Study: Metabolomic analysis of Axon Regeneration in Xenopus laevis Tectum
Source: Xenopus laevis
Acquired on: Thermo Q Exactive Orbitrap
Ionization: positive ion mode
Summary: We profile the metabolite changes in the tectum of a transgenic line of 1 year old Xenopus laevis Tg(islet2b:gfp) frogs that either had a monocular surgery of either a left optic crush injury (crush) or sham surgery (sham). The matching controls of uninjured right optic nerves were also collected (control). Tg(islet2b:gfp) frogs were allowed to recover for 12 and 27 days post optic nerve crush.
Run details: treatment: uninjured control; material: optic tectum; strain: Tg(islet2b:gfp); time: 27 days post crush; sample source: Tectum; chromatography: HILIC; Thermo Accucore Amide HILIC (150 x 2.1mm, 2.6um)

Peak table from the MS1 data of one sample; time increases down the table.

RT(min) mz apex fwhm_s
0.13 465.2599 1.8e5 5
0.13 439.2207 1.8e5 5
0.13 121.9743 1.7e5 4
0.13 313.3202 1.7e5 4
0.13 371.0911 1.6e5 5
0.13 499.2207 1.6e5 5
0.13 141.1019 1.6e5 4
0.13 129.1385 1.6e5 4
0.13 312.3614 1.5e5 5
0.13 128.1432 1.5e5 6
0.13 294.2784 1.5e5 5
0.13 117.1022 1.5e5 4
0.13 122.0964 1.4e5 4
0.13 116.1434 1.4e5 4
0.13 250.2006 1.4e5 3
0.13 342.3356 1.4e5 5
0.27 102.1279 1.8e6 4
0.27 69.0453 1.1e6 4
0.27 95.0607 1.0e6 4
0.27 87.1002 8.2e5 4
0.27 81.0452 5.5e5 4
0.27 285.3266 1.8e5 7
0.31 173.0779 2.1e5 5
0.31 130.1223 1.8e5 5
0.31 90.9769 1.6e5 5
0.34 121.0161 1.9e6 4
0.34 368.4236 1.9e6 4
0.34 493.3117 1.8e6 4
0.34 393.2079 1.8e6 4
0.34 270.2782 1.8e6 4
0.34 313.1973 1.8e6 4
0.34 123.0789 1.8e6 4
0.34 449.2856 1.8e6 4
0.34 277.1039 1.8e6 4
0.34 280.2989 1.7e6 4
0.34 527.2728 1.7e6 4
0.34 453.2079 1.7e6 4
0.34 132.1016 1.6e6 4
0.34 478.2912 1.6e6 4
0.34 537.3378 1.6e6 4
0.34 331.2078 1.6e6 4
0.34 202.1795 1.6e6 4
0.34 708.4867 1.5e6 4
0.34 302.2832 1.5e6 4
0.34 130.1587 1.5e6 4
0.34 685.3899 1.5e6 4
0.34 483.2467 1.5e6 4
0.34 366.2908 1.4e6 4
0.34 719.3507 1.4e6 4
0.34 675.3248 1.4e6 4
0.34 100.1122 1.4e6 4
0.34 242.2833 1.4e6 4
0.34 472.3615 1.3e6 4
0.34 158.1534 1.3e6 4
0.34 254.2833 1.2e6 4
0.34 520.3309 1.2e6 4
0.34 182.1898 1.2e6 4
0.34 200.2002 1.2e6 4
0.34 742.4478 1.2e6 4
0.34 437.2342 1.2e6 4
0.34 308.2420 1.2e6 4
0.34 81.9882 1.2e6 5
0.34 338.2595 1.2e6 4
0.34 240.1797 1.2e6 4
0.34 330.3142 1.1e6 4
0.34 506.3226 1.1e6 4
0.34 372.2578 1.1e6 4
0.34 212.1484 1.1e6 4
0.34 104.1053 1.1e6 7
0.34 270.3144 1.1e6 4
0.34 116.1069 1.1e6 4
0.34 141.1382 1.1e6 4
0.34 571.2987 1.0e6 4
0.34 434.2653 1.0e6 4
0.34 374.3403 1.0e6 4
0.34 114.1276 1.0e6 4
0.34 285.3270 1.0e6 6
0.34 465.2596 1.0e6 5
0.34 203.1747 1.0e6 4
0.34 497.2343 1.0e6 4
0.34 272.2937 9.9e5 4
0.34 91.0544 9.9e5 4
0.34 205.0788 9.8e5 4
0.34 258.2781 9.8e5 4
0.34 126.1275 9.8e5 4
0.34 97.0762 9.8e5 4
0.34 208.1172 9.6e5 4
0.34 763.3769 9.6e5 4
0.34 499.2203 9.3e5 4
0.34 233.0778 9.3e5 4
0.34 462.2961 9.2e5 4
0.34 186.1846 9.2e5 4
0.34 146.9799 9.2e5 4
0.34 228.2315 9.1e5 4
0.34 625.3901 9.1e5 4
0.34 214.2158 9.0e5 4
0.34 371.0909 9.0e5 4
0.34 115.1229 8.9e5 4
0.34 581.3637 8.9e5 4
0.34 516.3879 8.8e5 4
0.34 153.1381 8.8e5 4
0.34 313.3200 8.7e5 4
0.34 71.0820 8.6e5 4
0.34 172.1690 8.5e5 4
0.34 239.1480 8.4e5 4
0.34 242.2469 8.1e5 4
0.34 428.3353 8.1e5 4
0.34 144.1379 7.9e5 4
0.34 268.2107 7.8e5 4
0.34 215.1246 7.8e5 5
0.34 752.5127 7.7e5 4
0.34 786.4736 7.7e5 4
0.34 294.2782 7.7e5 6
0.34 342.3354 7.5e5 5
0.34 155.1440 7.4e5 4
0.34 251.1845 7.4e5 4
0.34 312.3613 7.3e5 4
0.34 132.0029 7.3e5 5
0.34 439.2205 7.3e5 4
0.34 195.1221 7.2e5 5
0.34 773.4418 7.1e5 5
0.34 659.3506 7.0e5 4
0.34 405.2597 6.9e5 4
0.34 119.1178 6.8e5 4
0.34 481.2602 6.7e5 4
0.34 255.1559 6.6e5 4
0.34 541.2600 6.6e5 5
0.34 94.0654 6.5e5 6
0.34 807.4025 6.4e5 5
0.34 336.2729 6.3e5 4
0.34 495.0887 6.3e5 4
0.34 310.2727 6.2e5 4
0.34 400.3044 6.1e5 4
0.34 101.1075 6.1e5 6
0.34 387.0857 6.0e5 4
0.34 550.3486 6.0e5 4
0.34 389.2493 5.6e5 4
0.34 729.4160 5.6e5 5
0.34 276.2679 5.5e5 4
0.34 285.2892 5.5e5 4
0.34 108.0808 5.4e5 5
0.34 405.0518 5.4e5 4
0.34 564.3567 5.4e5 4
0.34 421.2336 5.3e5 5
0.34 127.1228 5.3e5 4
0.34 615.3247 5.2e5 4
0.34 116.1433 5.2e5 5
0.34 128.1431 5.1e5 4
0.34 303.1404 5.0e5 5
0.34 277.0765 4.9e5 5
0.34 550.6263 4.9e5 5
0.34 342.2109 4.9e5 5
0.34 669.4155 4.9e5 5
0.34 331.3176 4.8e5 8
0.34 416.2838 4.8e5 4
0.34 271.2734 4.8e5 4
0.34 340.3925 4.8e5 4
0.34 122.0962 4.7e5 5
0.34 455.1944 4.7e5 5
0.34 289.1400 4.6e5 4
0.34 121.9742 4.4e5 5
0.34 376.3560 4.4e5 5
0.34 316.2107 4.4e5 5
0.34 796.5388 4.4e5 4
0.34 148.0963 4.4e5 4
0.34 363.1401 4.3e5 6
0.34 347.1664 4.3e5 5
0.34 326.2526 4.3e5 5
0.34 316.3198 4.3e5 4
0.34 334.2857 4.2e5 4
0.34 703.3766 4.2e5 4
0.34 608.3825 4.1e5 4
0.34 193.1807 4.0e5 9
0.34 460.3097 4.0e5 5
0.34 594.3742 3.9e5 4
0.34 328.3197 3.9e5 6
0.34 85.0764 3.9e5 5
0.34 425.2855 3.9e5 5
0.34 104.1050 3.8e5 7
0.34 268.2625 3.8e5 7
0.34 155.1537 3.8e5 4
0.34 91.0535 3.8e5 5
0.34 280.1898 3.7e5 5
0.34 80.9934 3.7e5 7
0.34 299.3048 3.6e5 4
0.34 560.4132 3.6e5 4
0.34 436.2621 3.6e5 6
0.34 129.1383 3.6e5 4
0.34 117.1021 3.5e5 5
0.34 789.4078 3.5e5 6
0.34 222.1692 3.5e5 4
0.34 90.0916 3.5e5 6
0.34 133.0757 3.4e5 5
0.34 479.0937 3.4e5 4
0.34 291.2151 3.4e5 5
0.34 585.2859 3.4e5 10
0.34 394.3219 3.3e5 6
0.34 474.2896 3.3e5 4
0.34 240.2678 3.2e5 9
0.34 141.1018 3.2e5 6
